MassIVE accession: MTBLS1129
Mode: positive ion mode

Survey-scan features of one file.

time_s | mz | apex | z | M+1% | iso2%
20 | 410.849 | 7.0e4 | - | - | -
20 | 442.798 | 5.9e4 | - | - | -
20 | 478.838 | 5.8e4 | - | - | -
20 | 231.988 | 5.3e4 | - | - | -
20 | 526.760 | 4.7e4 | - | - | -
20 | 358.836 | 4.2e4 | - | - | -
20 | 292.846 | 3.4e4 | - | - | -
20 | 512.786 | 3.4e4 | - | - | -
20 | 578.775 | 3.1e4 | - | - | -
20 | 255.896 | 6.1e4 | - | - | -
21 | 201.933 | 1.1e5 | 1 | 3 | 17
21 | 239.921 | 5.8e4 | - | - | -
21 | 212.851 | 5.5e4 | - | - | -
21 | 196.877 | 3.3e4 | - | - | -
21 | 296.069 | 7.9e5 | 1 | 7 | 6
21 | 222.031 | 2.3e5 | - | - | -
21 | 364.907 | 5.3e4 | - | - | -
21 | 104.106 | 1.3e6 | 1 | 3 | -
21 | 175.119 | 7.8e5 | 1 | 5 | -
21 | 203.052 | 7.4e4 | 1 | 5 | -
21 | 280.092 | 7.3e4 | - | - | -
21 | 206.054 | 4.6e4 | - | - | -
21 | 348.932 | 4.5e4 | - | - | -
21 | 156.076 | 3.2e4 | - | - | -
22 | 258.110 | 1.9e6 | 1 | 7 | -
22 | 184.074 | 1.8e6 | 1 | 4 | 1
22 | 291.132 | 1.1e5 | - | - | -
22 | 162.113 | 1.3e6 | 1 | 5 | -
22 | 130.050 | 2.1e5 | 1 | 4 | -
22 | 298.995 | 1.0e5 | - | - | -
22 | 148.060 | 7.5e4 | 1 | 5 | -
22 | 283.020 | 7.2e4 | - | - | -
22 | 489.117 | 4.2e4 | 1 | 13 | -
22 | 118.086 | 3.4e5 | 1 | 4 | -
22 | 98.984 | 2.2e5 | - | - | -
22 | 381.082 | 5.0e4 | - | - | -
23 | 132.077 | 2.2e6 | 1 | 4 | -
23 | 465.056 | 1.9e5 | 1 | 12 | 14
23 | 203.150 | 1.9e5 | - | - | -
23 | 90.053 | 1.2e5 | 1 | 2 | -
23 | 543.135 | 7.9e4 | 1 | 15 | 8
23 | 449.081 | 5.8e4 | - | - | -
23 | 527.161 | 4.6e4 | 1 | 16 | -
23 | 146.117 | 3.2e4 | - | - | -
23 | 427.099 | 4.9e5 | 1 | 11 | 8
23 | 116.069 | 6.6e4 | 1 | 6 | -
23 | 298.055 | 4.1e4 | - | - | -
23 | 134.118 | 4.4e5 | 1 | 5 | -
23 | 144.101 | 1.3e5 | 1 | 7 | -
23 | 247.044 | 6.7e4 | 1 | 7 | -
23 | 102.091 | 5.0e4 | - | - | -
24 | 348.072 | 1.0e5 | 1 | 10 | -
24 | 362.017 | 3.7e4 | - | - | -
24 | 112.049 | 3.6e4 | - | - | -
24 | 263.015 | 3.2e4 | - | - | -
24 | 204.123 | 1.5e5 | - | - | -
24 | 205.100 | 5.8e4 | 1 | 11 | -
26 | 177.957 | 1.4e5 | - | - | -
26 | 136.930 | 3.2e4 | - | - | -
31 | 214.919 | 1.0e6 | - | - | -
31 | 84.960 | 9.4e5 | - | - | -
31 | 298.044 | 1.0e5 | - | - | -
31 | 279.095 | 6.4e4 | - | - | -
31 | 316.055 | 4.2e4 | - | - | -
33 | 348.072 | 1.1e5 | - | - | -
33 | 205.100 | 8.6e4 | 1 | 7 | 4
33 | 113.035 | 7.3e4 | - | - | -
33 | 112.050 | 6.1e4 | - | - | -
33 | 124.039 | 3.3e4 | - | - | -
33 | 324.058 | 3.2e4 | 1 | 10 | -
33 | 364.064 | 3.1e4 | - | - | -
33 | 219.017 | 1.4e5 | 1 | 5 | -
33 | 226.961 | 3.0e4 | - | - | -
34 | 174.992 | 1.3e5 | 1 | 4 | -
34 | 169.037 | 1.3e5 | - | - | -
34 | 201.007 | 4.0e4 | 1 | 6 | -
34 | 110.013 | 3.6e4 | - | - | -
34 | 113.964 | 3.4e4 | 1 | 6 | 4
34 | 237.027 | 3.4e4 | - | - | -
34 | 152.003 | 3.2e4 | - | - | -
34 | 204.123 | 1.7e5 | 1 | 7 | -
34 | 123.056 | 1.7e6 | 1 | 5 | -
35 | 133.032 | 1.1e5 | - | - | -
35 | 150.059 | 4.7e4 | 1 | 5 | -
36 | 308.091 | 8.9e4 | 1 | 10 | 4
36 | 137.048 | 3.7e6 | - | - | -
36 | 138.048 | 3.1e5 | 1 | 2 | -
36 | 159.029 | 1.5e5 | - | - | -
36 | 220.999 | 1.3e5 | 1 | 7 | -
36 | 119.035 | 1.0e5 | - | - | -
36 | 137.318 | 9.0e4 | - | - | -
36 | 110.034 | 3.5e4 | - | - | -
41 | 236.995 | 5.2e4 | - | - | -
41 | 136.015 | 5.1e4 | - | - | -
41 | 153.041 | 1.1e6 | 1 | 4 | -
41 | 348.072 | 2.3e5 | 1 | 8 | 1
46 | 202.180 | 9.1e4 | 1 | 10 | -
50 | 152.058 | 1.2e5 | - | - | -
50 | 261.057 | 7.6e4 | 1 | 8 | -
50 | 171.535 | 3.0e4 | - | - | -
51 | 329.031 | 1.1e5 | 1 | 11 | 2
51 | 113.035 | 4.8e4 | - | - | -
51 | 267.059 | 2.2e5 | - | - | -
52 | 136.077 | 2.7e5 | - | - | -
52 | 165.054 | 1.9e5 | 1 | 8 | -
52 | 182.081 | 1.8e5 | 1 | 8 | -
52 | 123.044 | 1.1e5 | 1 | 7 | -
52 | 119.048 | 9.2e4 | 1 | 7 | -
52 | 147.044 | 7.7e4 | 1 | 8 | 1
60 | 132.102 | 6.7e4 | 1 | 7 | -
61 | 214.919 | 1.0e6 | 1 | 4 | -
61 | 84.960 | 9.5e5 | - | - | -
61 | 298.044 | 1.1e5 | - | - | -
61 | 316.054 | 4.3e4 | - | - | -
61 | 241.980 | 3.5e4 | - | - | -
63 | 613.158 | 4.6e4 | 1 | 21 | 10
63 | 307.084 | 2.9e5 | 2 | 21 | -
63 | 326.057 | 8.1e4 | 2 | 23 | -
63 | 308.084 | 3.2e4 | 2 | 20 | -
63 | 345.031 | 3.1e4 | 2 | 24 | -
67 | 141.959 | 3.2e4 | - | - | -
75 | 268.103 | 7.7e4 | 1 | 10 | 1
75 | 136.062 | 3.1e4 | - | - | -
88 | 307.045 | 1.3e5 | - | - | -
88 | 152.058 | 1.6e5 | - | - | -
89 | 137.047 | 1.8e6 | 1 | 4 | -
89 | 559.150 | 1.0e6 | 1 | 16 | 2
89 | 291.070 | 5.6e5 | 1 | 9 | -
89 | 353.040 | 7.3e4 | 1 | 12 | -
89 | 559.392 | 4.4e4 | 1 | 3 | -
89 | 220.999 | 5.3e4 | - | - | -
91 | 214.919 | 1.0e6 | - | - | -
91 | 84.960 | 9.0e5 | - | - | -
91 | 344.878 | 1.9e5 | - | - | -
91 | 298.044 | 1.0e5 | - | - | -
91 | 279.094 | 6.3e4 | 1 | 2 | -
91 | 316.054 | 3.8e4 | 1 | 12 | -
91 | 241.980 | 3.3e4 | - | - | -
97 | 214.090 | 7.0e4 | - | - | -
99 | 173.078 | 9.1e4 | 1 | 6 | 1
104 | 143.998 | 1.2e5 | - | - | -
112 | 630.085 | 7.0e4 | 1 | 18 | 5
112 | 346.037 | 5.6e4 | 2 | 22 | -
112 | 542.068 | 5.1e4 | 1 | 15 | 3
112 | 355.040 | 4.7e4 | 2 | 22 | -
112 | 653.109 | 4.4e4 | 1 | 17 | -
112 | 327.060 | 4.3e4 | 2 | 24 | -
113 | 112.050 | 5.1e4 | - | - | -
113 | 152.058 | 1.0e5 | - | - | -
113 | 669.106 | 7.0e4 | 1 | 17 | -
113 | 354.030 | 6.0e4 | - | - | -
113 | 479.580 | 3.5e4 | 2 | 41 | -
114 | 120.082 | 2.7e6 | 1 | 9 | -
114 | 166.086 | 4.7e5 | 1 | 8 | 1
114 | 103.055 | 4.7e5 | 1 | 6 | -
114 | 95.050 | 5.4e4 | 1 | 6 | -
114 | 250.038 | 4.9e4 | - | - | -
114 | 118.065 | 4.9e4 | - | - | -
114 | 120.336 | 4.2e4 | - | - | -
114 | 149.060 | 3.3e4 | 1 | 8 | -
116 | 320.099 | 2.7e5 | 1 | 10 | 1
116 | 336.070 | 4.9e4 | 1 | 11 | -
116 | 367.151 | 3.3e4 | 1 | 17 | -
116 | 617.203 | 3.2e4 | 1 | 23 | -
118 | 488.235 | 1.7e5 | 1 | 18 | 3
118 | 250.093 | 4.7e4 | - | - | -
118 | 263.596 | 3.3e4 | 2 | 25 | -
118 | 574.129 | 5.5e4 | - | - | -
121 | 214.919 | 9.7e5 | 1 | 4 | -
121 | 84.960 | 9.1e5 | - | - | -
121 | 186.924 | 1.9e5 | - | - | -
121 | 344.879 | 1.8e5 | - | - | -
121 | 298.044 | 7.6e4 | - | - | -
121 | 279.096 | 5.5e4 | - | - | -
121 | 241.980 | 3.9e4 | - | - | -
121 | 316.054 | 3.1e4 | - | - | -
123 | 472.238 | 3.5e4 | 1 | 20 | -
127 | 220.120 | 6.7e5 | - | - | -
127 | 242.100 | 3.1e5 | 1 | 7 | -
127 | 258.067 | 2.3e5 | 1 | 7 | -
127 | 477.176 | 7.8e4 | 1 | 15 | -
127 | 202.108 | 6.7e4 | 1 | 10 | -
127 | 299.091 | 4.9e4 | 1 | 10 | -
127 | 221.120 | 4.9e4 | - | - | -
127 | 129.537 | 4.9e4 | - | - | -
127 | 184.097 | 3.5e4 | - | - | -
127 | 239.092 | 3.2e4 | - | - | -
127 | 734.233 | 3.0e4 | 1 | 26 | -
127 | 217.107 | 4.7e5 | 1 | 7 | -
127 | 150.050 | 5.8e4 | 2 | 11 | -
127 | 138.543 | 5.4e4 | - | - | -
127 | 276.075 | 4.7e4 | - | - | -
128 | 230.141 | 9.5e4 | 1 | 9 | -
128 | 384.116 | 1.8e5 | 1 | 13 | 2
133 | 232.157 | 2.1e5 | 1 | 9 | -
133 | 417.247 | 9.4e4 | 1 | 15 | -
134 | 302.195 | 3.3e4 | 1 | 17 | -
138 | 261.133 | 1.6e5 | - | - | -
140 | 485.358 | 5.7e4 | 1 | 24 | 4
140 | 243.184 | 3.3e4 | - | - | -
140 | 188.071 | 1.4e6 | 1 | 9 | 1
140 | 146.060 | 2.0e5 | 1 | 7 | -
140 | 144.081 | 1.1e5 | 1 | 8 | -
140 | 118.066 | 1.1e5 | 1 | 6 | -
140 | 205.097 | 5.7e4 | 1 | 11 | -
140 | 170.060 | 4.5e4 | 1 | 11 | -
140 | 159.092 | 3.2e4 | - | - | -
142 | 143.996 | 6.0e4 | - | - | -
144 | 437.261 | 7.3e4 | 2 | 41 | -
146 | 305.158 | 1.2e5 | 1 | 10 | -
146 | 283.175 | 3.5e4 | 1 | 14 | -
147 | 686.317 | 8.5e4 | 1 | 28 | 7
147 | 362.637 | 4.1e4 | 2 | 33 | -
148 | 547.951 | 3.3e4 | 3 | 84 | -
151 | 214.919 | 1.1e6 | 1 | 4 | -
151 | 84.960 | 9.4e5 | - | - | -
151 | 186.923 | 2.1e5 | - | - | -
151 | 232.929 | 1.2e5 | - | - | -
151 | 298.044 | 7.1e4 | - | - | -
152 | 510.582 | 9.5e4 | 3 | 79 | -
154 | 349.184 | 2.7e5 | 1 | 11 | 2
154 | 327.201 | 1.1e5 | 1 | 13 | -
154 | 344.227 | 8.0e4 | 1 | 12 | -
156 | 660.775 | 5.1e4 | - | - | -
156 | 770.734 | 4.4e4 | 3 | 70 | -
156 | 660.919 | 4.3e4 | - | - | -
156 | 770.567 | 3.3e4 | 3 | 122 | -
156 | 709.937 | 7.2e4 | - | - | -
156 | 710.078 | 7.1e4 | - | - | -
156 | 710.220 | 5.1e4 | - | - | -
156 | 709.795 | 4.7e4 | 1 | 6 | 6
156 | 828.088 | 4.6e4 | 1 | 4 | -
156 | 660.632 | 3.9e4 | - | - | -
156 | 827.920 | 3.4e4 | 2 | 90 | -
156 | 661.059 | 3.3e4 | - | - | -
156 | 710.363 | 3.1e4 | - | - | -
157 | 652.804 | 8.4e4 | 2 | 56 | -
157 | 316.212 | 1.8e5 | 1 | 14 | -
159 | 246.170 | 7.3e4 | 1 | 10 | -
160 | 409.183 | 4.2e4 | 1 | 18 | 8
160 | 393.208 | 5.5e5 | 1 | 12 | 2
160 | 388.253 | 4.1e5 | 1 | 12 | 2
160 | 371.228 | 1.8e5 | 1 | 13 | -
161 | 617.361 | 4.2e4 | 1 | 25 | 5
161 | 543.616 | 3.5e4 | 3 | 87 | -
162 | 246.170 | 4.5e4 | - | - | -
162 | 777.633 | 3.9e4 | 2 | 143 | -
162 | 777.884 | 6.3e4 | 2 | 56 | -
162 | 758.972 | 4.1e4 | 1 | 6 | -
162 | 759.171 | 3.5e4 | - | - | -
162 | 758.774 | 3.3e4 | - | - | -
165 | 278.119 | 7.3e4 | 1 | 18 | 3
165 | 432.282 | 9.0e5 | 1 | 13 | 2
165 | 437.235 | 7.5e5 | 1 | 13 | 2
165 | 415.253 | 1.8e5 | 1 | 13 | 2
165 | 453.210 | 5.6e4 | 1 | 14 | 7
165 | 432.492 | 4.0e4 | - | - | -
165 | 437.449 | 3.8e4 | - | - | -
170 | 476.305 | 1.0e6 | 1 | 16 | 2
170 | 481.261 | 7.0e5 | 1 | 15 | 2
170 | 459.280 | 1.3e5 | 1 | 15 | -
170 | 497.235 | 5.4e4 | 1 | 17 | 8
170 | 476.528 | 4.8e4 | - | - | -
172 | 565.604 | 4.2e4 | 3 | 91 | -
173 | 393.200 | 8.3e4 | 2 | 40 | -
173 | 520.803 | 7.8e4 | 1 | 14 | -
173 | 393.452 | 7.3e4 | - | - | -
173 | 523.933 | 4.1e4 | 3 | 90 | -
174 | 525.289 | 5.6e5 | 1 | 18 | 3
174 | 520.565 | 4.3e4 | - | - | -
175 | 520.332 | 9.6e5 | 1 | 16 | 2
175 | 503.306 | 7.8e4 | 1 | 19 | 4
175 | 541.262 | 4.3e4 | 1 | 17 | -
178 | 564.358 | 7.0e5 | 1 | 17 | 3
178 | 569.314 | 3.5e5 | 1 | 20 | 4
178 | 547.334 | 4.6e4 | 1 | 23 | -
181 | 214.919 | 1.0e6 | - | - | -
181 | 84.960 | 9.1e5 | - | - | -
181 | 186.924 | 2.0e5 | - | - | -
181 | 344.878 | 1.8e5 | - | - | -
181 | 232.929 | 1.2e5 | - | - | -
181 | 298.045 | 5.4e4 | - | - | -
181 | 279.094 | 5.1e4 | 1 | 16 | -
181 | 362.889 | 3.2e4 | - | - | -
182 | 608.385 | 3.6e5 | 1 | 19 | 4
182 | 613.340 | 1.6e5 | 1 | 19 | 4
185 | 652.411 | 1.2e5 | 1 | 25 | -
185 | 657.365 | 5.4e4 | 1 | 25 | -
187 | 726.337 | 4.9e4 | 2 | 77 | -
188 | 345.126 | 6.6e4 | - | - | -
189 | 696.436 | 4.6e4 | 1 | 24 | -
190 | 239.088 | 3.2e4 | 1 | 10 | -
190 | 182.191 | 2.5e5 | 1 | 9 | 1
200 | 846.069 | 4.0e4 | - | - | -
200 | 769.426 | 3.1e4 | - | - | -
200 | 769.240 | 6.1e4 | - | - | -
200 | 705.310 | 4.6e4 | - | - | -
205 | 387.137 | 1.4e5 | 1 | 17 | 5
208 | 329.186 | 2.3e5 | 1 | 16 | -
208 | 311.175 | 8.8e4 | 1 | 19 | -
211 | 214.919 | 1.1e6 | - | - | -
211 | 84.960 | 9.2e5 | - | - | -
211 | 232.929 | 1.2e5 | - | - | -
211 | 279.094 | 5.7e4 | - | - | -
211 | 298.044 | 5.3e4 | - | - | -
213 | 218.212 | 1.5e5 | 1 | 11 | -
213 | 712.049 | 5.8e4 | 3 | 131 | -
214 | 359.142 | 6.7e4 | 1 | 19 | 6
216 | 695.881 | 5.6e4 | 2 | 73 | -
216 | 373.158 | 4.3e4 | 1 | 18 | 5
217 | 233.080 | 1.2e5 | 1 | 9 | -
223 | 593.333 | 1.6e5 | 1 | 30 | -
224 | 595.348 | 6.0e4 | 1 | 29 | 6
235 | 401.152 | 4.0e5 | 1 | 18 | 4
237 | 415.169 | 1.9e5 | 1 | 18 | 5
241 | 214.919 | 1.0e6 | - | - | -
241 | 84.960 | 9.0e5 | - | - | -
241 | 344.878 | 1.8e5 | - | - | -
241 | 298.044 | 4.6e4 | - | - | -
250 | 517.268 | 4.0e4 | 2 | 58 | -
256 | 246.244 | 1.8e5 | 1 | 12 | -
257 | 435.167 | 2.3e5 | 1 | 16 | 48
257 | 187.127 | 1.5e5 | 1 | 8 | 4
259 | 261.110 | 4.7e4 | 1 | 12 | -
264 | 261.110 | 1.2e5 | 1 | 11 | -
271 | 214.919 | 9.6e5 | - | - | -
271 | 84.960 | 9.3e5 | - | - | -
271 | 232.929 | 1.0e5 | - | - | -
271 | 298.044 | 3.8e4 | - | - | -
280 | 158.154 | 1.1e5 | 1 | 9 | -
283 | 225.195 | 6.0e4 | 1 | 12 | -
293 | 142.976 | 3.5e4 | - | - | -
294 | 274.276 | 5.8e5 | 1 | 13 | 1
294 | 299.183 | 3.3e4 | 1 | 15 | -
295 | 230.249 | 6.9e4 | 1 | 13 | -
295 | 130.967 | 3.1e4 | - | - | -
298 | 290.271 | 9.5e4 | 1 | 16 | 1
301 | 214.919 | 9.9e5 | 1 | 4 | -
301 | 84.960 | 8.4e5 | - | - | -
301 | 186.924 | 2.0e5 | - | - | -
301 | 344.878 | 1.8e5 | - | - | -
301 | 298.044 | 3.9e4 | - | - | -
301 | 125.987 | 2.1e5 | - | - | -
304 | 200.238 | 1.3e5 | 1 | 11 | -
304 | 97.992 | 4.9e4 | - | - | -
305 | 288.291 | 6.6e4 | 1 | 16 | -
306 | 491.228 | 7.1e4 | 1 | 21 | 50
306 | 215.158 | 5.0e4 | 1 | 11 | -
307 | 242.285 | 2.2e5 | 1 | 13 | -
313 | 230.246 | 3.9e4 | 1 | 14 | -
319 | 280.263 | 5.7e4 | 1 | 18 | -
319 | 174.128 | 5.0e4 | 1 | 11 | -
320 | 387.323 | 5.3e4 | - | - | -
327 | 459.247 | 1.1e6 | 1 | 20 | 2
327 | 475.221 | 2.6e5 | 1 | 17 | 6
327 | 238.112 | 5.7e4 | 2 | 24 | -
327 | 459.465 | 5.6e4 | 1 | 7 | -
329 | 413.337 | 6.8e4 | 1 | 22 | 3
330 | 302.305 | 4.9e4 | 1 | 18 | -
331 | 214.919 | 9.3e5 | 1 | 4 | -
331 | 84.960 | 7.9e5 | - | - | -
331 | 344.878 | 1.7e5 | - | - | -
331 | 232.929 | 1.1e5 | - | - | -
331 | 279.095 | 5.1e4 | 1 | 16 | -
331 | 298.043 | 3.6e4 | - | - | -
332 | 318.301 | 4.6e4 | 1 | 18 | 2
337 | 354.284 | 1.1e5 | 1 | 15 | 2
337 | 359.239 | 9.0e4 | 1 | 14 | 3
337 | 253.633 | 3.7e4 | 2 | 24 | -
337 | 468.309 | 2.4e5 | 1 | 16 | 2
337 | 337.105 | 1.6e5 | 1 | 14 | 2
337 | 104.106 | 4.0e4 | 1 | 5 | -
337 | 253.629 | 3.9e4 | 2 | 24 | -
341 | 494.322 | 5.5e4 | - | - | -
341 | 228.270 | 8.4e4 | 1 | 14 | -
343 | 300.289 | 3.1e4 | 1 | 20 | 3
344 | 282.281 | 3.4e5 | 1 | 15 | -
344 | 289.143 | 1.0e5 | 1 | 12 | 2
346 | 452.278 | 1.4e5 | 1 | 17 | 2
347 | 374.317 | 4.1e4 | 1 | 23 | 3
348 | 494.326 | 9.5e5 | 1 | 20 | 2
348 | 104.107 | 9.1e4 | 1 | 5 | -
348 | 516.303 | 8.5e4 | 1 | 20 | -
348 | 494.549 | 4.7e4 | 1 | 7 | -
348 | 267.139 | 4.0e4 | - | - | -
348 | 578.273 | 3.2e4 | 1 | 29 | 6
350 | 255.193 | 3.8e4 | - | - | -
351 | 299.218 | 1.8e5 | 1 | 12 | 2
352 | 343.245 | 4.4e4 | 1 | 16 | 3
353 | 478.293 | 3.8e4 | 1 | 23 | 5
354 | 502.292 | 3.2e4 | 1 | 23 | -
354 | 520.341 | 3.6e5 | 1 | 19 | 3
354 | 279.647 | 7.2e4 | 2 | 26 | -
354 | 542.319 | 3.2e4 | 1 | 24 | -
355 | 544.338 | 4.9e4 | 1 | 25 | 4
357 | 482.322 | 1.9e5 | 1 | 18 | 2
358 | 526.291 | 6.4e4 | 1 | 22 | -
359 | 568.337 | 1.3e5 | 1 | 25 | -
360 | 478.294 | 3.8e5 | 1 | 19 | 3
360 | 473.197 | 4.2e4 | 1 | 18 | 4
